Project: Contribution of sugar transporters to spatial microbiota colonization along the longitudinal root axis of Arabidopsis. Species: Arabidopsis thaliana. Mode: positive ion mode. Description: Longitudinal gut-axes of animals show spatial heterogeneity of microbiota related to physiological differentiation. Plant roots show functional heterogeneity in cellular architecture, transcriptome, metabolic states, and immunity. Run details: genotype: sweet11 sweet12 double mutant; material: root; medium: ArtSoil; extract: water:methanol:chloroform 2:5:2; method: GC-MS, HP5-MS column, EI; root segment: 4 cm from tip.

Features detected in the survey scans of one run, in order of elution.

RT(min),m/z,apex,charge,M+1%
14.75,177.1,1.0e4,1,20
14.75,278.1,1.0e4,-,-
14.75,246.1,9.4e3,-,-
14.75,376.2,9.0e3,1,31
14.75,114.0,8.5e3,-,-
14.75,210.1,8.1e3,1,15
14.75,173.1,7.9e3,-,-
14.75,172.1,7.8e3,-,-
14.75,145.0,7.5e3,-,-
14.75,102.0,7.4e3,-,-
14.75,243.1,7.0e3,-,-
14.75,186.1,6.8e3,-,-
14.75,83.1,6.8e3,-,-
14.75,466.2,6.8e3,1,32
14.75,128.1,6.3e3,-,-
14.75,202.1,6.2e3,-,-
14.75,344.1,6.1e3,-,-
14.75,142.0,6.0e3,-,-
14.75,115.0,5.9e3,-,-
14.75,116.1,5.9e3,-,-
14.75,366.2,5.7e3,1,34
14.75,332.1,5.7e3,-,-
14.75,245.1,5.7e3,-,-
14.75,464.2,5.3e3,1,47
14.75,132.0,5.2e3,-,-
14.75,265.1,4.8e3,-,-
14.75,247.1,4.7e3,-,-
14.75,279.1,4.6e3,1,29
14.75,270.1,4.5e3,-,-
14.75,256.1,4.4e3,-,-
14.75,333.1,4.3e3,-,-
14.75,268.1,4.0e3,-,-
14.75,358.1,3.8e3,-,-
14.75,82.0,3.7e3,-,-
14.75,235.0,3.6e3,-,-
14.75,169.0,3.6e3,-,-
14.75,304.1,3.5e3,-,-
14.75,228.1,3.4e3,-,-
14.75,242.1,3.2e3,-,-
14.75,187.0,3.1e3,-,-
14.75,390.2,3.0e3,-,-
14.75,144.0,3.0e3,-,-
14.75,99.0,3.0e3,-,-
14.75,209.0,2.9e3,-,-
14.75,88.0,2.8e3,-,-
14.75,259.1,2.8e3,-,-
14.75,240.1,2.7e3,-,-
14.75,84.0,2.7e3,-,-
14.75,200.0,2.5e3,-,-
14.75,70.0,2.3e3,-,-
14.75,336.1,2.2e3,1,38
14.75,61.0,2.1e3,-,-
14.75,261.0,2.1e3,-,-
14.75,257.0,2.1e3,-,-
14.75,155.0,2.1e3,-,-
14.75,432.2,2.1e3,-,-
14.75,71.1,2.1e3,-,-
14.75,271.1,1.9e3,-,-
14.75,196.0,1.9e3,-,-
14.75,389.2,1.9e3,-,-
14.75,176.0,1.9e3,-,-
14.75,316.1,1.9e3,-,-
14.75,554.3,1.8e3,-,-
14.75,168.0,1.8e3,-,-
14.75,391.2,1.7e3,-,-
14.75,342.0,1.7e3,-,-
14.75,203.1,1.2e4,-,-
14.75,101.0,1.1e4,-,-
14.75,374.2,9.5e3,1,36
14.75,269.1,9.1e3,-,-
14.75,175.0,7.9e3,-,-
14.75,275.1,7.3e3,-,-
14.75,215.1,6.2e3,-,-
14.75,276.1,5.8e3,-,-
14.75,113.0,3.3e3,-,-
14.75,260.1,3.3e3,-,-
14.75,330.1,3.2e3,-,-
14.75,170.0,2.8e3,-,-
14.75,87.0,2.6e3,-,-
14.75,85.0,2.5e3,-,-
14.75,359.1,2.2e3,-,-
14.75,346.1,2.1e3,-,-
14.75,290.1,1.9e3,-,-
14.75,286.1,1.8e3,1,30
14.75,152.0,1.8e3,-,-
14.75,367.1,1.7e3,1,35
14.76,303.1,2.0e3,-,-
14.76,198.0,1.7e3,-,-
14.76,66.0,3.9e3,-,-
14.76,66.9,2.2e3,-,-
14.77,86.0,3.9e3,-,-
14.79,266.1,3.7e3,1,28
14.80,156.1,1.5e4,-,-
14.80,128.0,5.6e3,-,-
14.80,200.1,2.9e3,-,-
14.80,228.1,2.4e3,-,-
14.80,146.1,2.3e3,-,-
14.80,317.2,1.6e4,1,35
14.80,230.1,6.8e3,-,-
14.80,434.2,1.9e3,1,43
14.81,140.0,2.1e3,-,-
14.81,188.0,3.0e3,-,-
14.81,518.3,2.1e3,1,44
14.82,154.0,3.7e3,-,-
14.82,254.1,1.7e3,-,-
14.88,299.2,1.7e4,1,27
14.88,132.0,7.3e3,-,-
14.88,145.0,5.0e3,-,-
14.88,243.1,2.3e3,-,-
14.89,210.1,2.2e3,-,-
14.90,291.1,5.3e3,-,-
14.90,163.0,2.8e3,-,-
14.90,231.0,2.8e3,-,-
14.90,308.1,2.5e3,-,-
14.90,203.0,2.2e3,-,-
14.90,293.1,2.0e3,-,-
14.90,234.0,2.0e3,-,-
14.90,274.1,1.9e3,-,-
14.90,102.0,1.8e3,-,-
14.91,129.0,1.7e4,-,-
14.91,133.0,1.5e4,-,-
14.91,204.1,1.3e4,-,-
14.91,229.1,1.2e4,-,-
14.91,189.0,1.1e4,-,-
14.91,201.1,6.7e3,-,-
14.91,307.1,6.3e3,-,-
14.91,89.0,6.3e3,-,-
14.91,235.1,4.5e3,1,22
14.91,230.1,4.0e3,-,-
14.91,190.0,2.9e3,-,-
14.91,143.0,2.8e3,-,-
14.91,177.0,2.7e3,-,-
14.91,101.0,2.4e3,-,-
14.91,214.0,2.2e3,-,-
14.91,292.1,1.9e3,-,-
14.91,278.1,1.9e3,-,-
14.91,244.0,1.8e3,-,-
14.91,337.1,1.8e3,-,-
14.91,186.0,1.7e3,-,-
14.91,175.0,1.7e3,-,-
14.91,233.1,6.3e3,-,-
14.91,191.0,6.2e3,1,22
14.91,277.1,5.4e3,-,-
14.91,305.1,5.2e3,-,-
14.91,130.0,3.8e3,-,-
14.91,221.0,3.0e3,1,26
14.91,306.1,2.7e3,-,-
14.91,172.0,1.9e3,-,-
14.91,246.0,1.7e3,-,-
14.91,135.0,1.9e3,-,-
14.92,98.1,4.8e3,-,-
14.92,113.0,2.8e3,-,-
14.92,72.1,2.8e3,-,-
14.92,67.0,2.4e3,-,-
14.92,111.0,1.7e3,-,-
14.93,131.0,1.5e4,-,-
14.93,169.1,1.1e4,1,19
14.93,132.0,6.7e3,-,-
14.93,97.0,5.0e3,-,-
14.93,83.1,3.7e3,-,-
14.93,250.1,2.9e3,1,21
14.93,182.1,2.8e3,-,-
14.93,96.0,2.8e3,-,-
14.93,168.1,2.8e3,-,-
14.93,84.0,2.7e3,-,-
14.93,81.0,2.5e3,-,-
14.93,110.0,2.4e3,-,-
14.93,196.1,2.3e3,-,-
14.93,61.0,2.1e3,-,-
14.93,328.1,2.0e3,-,-
14.93,183.1,2.0e3,-,-
14.93,155.0,6.6e3,-,-
14.93,126.0,6.0e3,-,-
14.93,202.0,3.6e3,-,-
14.93,154.1,2.8e3,-,-
14.93,116.0,2.8e3,-,-
14.93,194.1,1.8e3,-,-
14.94,281.0,2.9e3,-,-
14.95,280.1,7.4e3,-,-
14.95,179.1,4.0e3,-,-
14.95,195.0,3.8e3,-,-
14.95,100.0,4.6e3,-,-
14.95,354.1,2.5e3,-,-
14.97,299.3,7.1e3,1,30
14.97,245.0,2.3e3,-,-
15.01,244.0,2.6e3,-,-
15.01,205.0,3.5e3,-,-
15.03,268.2,3.7e3,1,29
15.03,204.0,2.3e3,-,-
15.07,374.1,7.4e3,1,28
15.07,333.1,2.8e3,-,-
15.09,332.1,4.4e3,-,-
15.10,218.0,2.5e3,-,-
15.11,217.1,5.5e3,-,-
15.11,204.0,2.6e3,-,-
15.13,156.0,3.1e3,-,-
15.13,325.9,2.7e3,-,-
15.13,295.1,1.2e4,1,28
15.13,267.0,1.0e4,1,25
15.13,399.0,6.7e3,1,40
